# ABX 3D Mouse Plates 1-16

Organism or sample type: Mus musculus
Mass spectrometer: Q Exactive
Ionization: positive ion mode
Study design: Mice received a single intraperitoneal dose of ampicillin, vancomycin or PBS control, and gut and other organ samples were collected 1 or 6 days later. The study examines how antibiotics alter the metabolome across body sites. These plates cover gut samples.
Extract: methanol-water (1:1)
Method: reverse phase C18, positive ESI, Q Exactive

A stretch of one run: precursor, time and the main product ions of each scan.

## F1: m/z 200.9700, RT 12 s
```
84.9598 -> I=235
102.9703 -> I=55
134.9989 -> I=221
153.0095 -> I=115
162.9939 -> I=255
163.9947 -> I=26
172.9781 -> I=85
190.9888 -> I=999
191.9897 -> I=108
200.9730 -> I=175
```

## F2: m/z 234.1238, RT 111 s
```
74.0604 -> I=61
86.0968 -> I=101
120.0807 -> I=90
156.1380 -> I=125
174.1490 -> I=114
193.9302 -> I=125
211.9397 -> I=107
234.1242 -> I=999
```

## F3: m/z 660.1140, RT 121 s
```
160.1348 -> I=60
204.8065 -> I=58
222.0587 -> I=63
264.0178 -> I=951
282.0284 -> I=999
375.8704 -> I=54
402.7461 -> I=60
453.0617 -> I=814
454.0621 -> I=74
485.7137 -> I=59
```

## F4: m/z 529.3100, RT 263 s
```
54.0677 -> I=46
70.0655 -> I=85
72.0809 -> I=58
86.0966 -> I=120
110.0713 -> I=140
120.0807 -> I=102
156.0768 -> I=108
177.0543 -> I=101
512.3494 -> I=83
529.3147 -> I=999
```

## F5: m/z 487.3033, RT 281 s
```
86.0969 -> I=103
95.0855 -> I=106
100.9375 -> I=56
107.0855 -> I=63
121.1024 -> I=57
165.0917 -> I=92
332.8047 -> I=59
433.4799 -> I=71
465.2489 -> I=98
487.3028 -> I=999
```

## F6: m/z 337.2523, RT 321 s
```
95.0857 -> I=130
143.0856 -> I=125
145.1014 -> I=184
199.1483 -> I=124
209.1328 -> I=284
227.1434 -> I=224
255.1743 -> I=232
309.2574 -> I=257
319.2423 -> I=418
337.2561 -> I=999
```

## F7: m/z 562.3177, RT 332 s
```
105.0703 -> I=53
119.0852 -> I=40
145.1011 -> I=41
162.0552 -> I=999
190.0498 -> I=393
199.1500 -> I=50
208.0605 -> I=576
303.0775 -> I=44
355.2637 -> I=586
412.1255 -> I=52
```

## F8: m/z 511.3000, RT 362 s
```
95.0859 -> I=69
126.0222 -> I=108
151.0759 -> I=73
184.0728 -> I=87
215.7764 -> I=60
411.1992 -> I=76
429.2136 -> I=232
493.2983 -> I=63
502.8031 -> I=65
511.3036 -> I=999
```

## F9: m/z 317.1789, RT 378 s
```
56.9653 -> I=124
95.0857 -> I=73
98.9844 -> I=121
317.1761 -> I=999
```

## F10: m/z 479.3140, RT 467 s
```
126.0223 -> I=141
187.0764 -> I=75
397.0761 -> I=130
479.3130 -> I=999
```

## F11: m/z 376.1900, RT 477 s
```
55.9350 -> I=45
90.9480 -> I=45
123.0441 -> I=175
278.0944 -> I=36
331.1363 -> I=86
333.1499 -> I=191
334.1594 -> I=336
335.1670 -> I=999
336.1707 -> I=92
353.1783 -> I=163
```

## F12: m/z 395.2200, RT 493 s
```
116.9720 -> I=333
158.9953 -> I=290
173.0111 -> I=573
174.9902 -> I=743
177.0058 -> I=480
187.0263 -> I=239
189.0058 -> I=753
313.1667 -> I=342
331.1780 -> I=999
349.1893 -> I=594
```
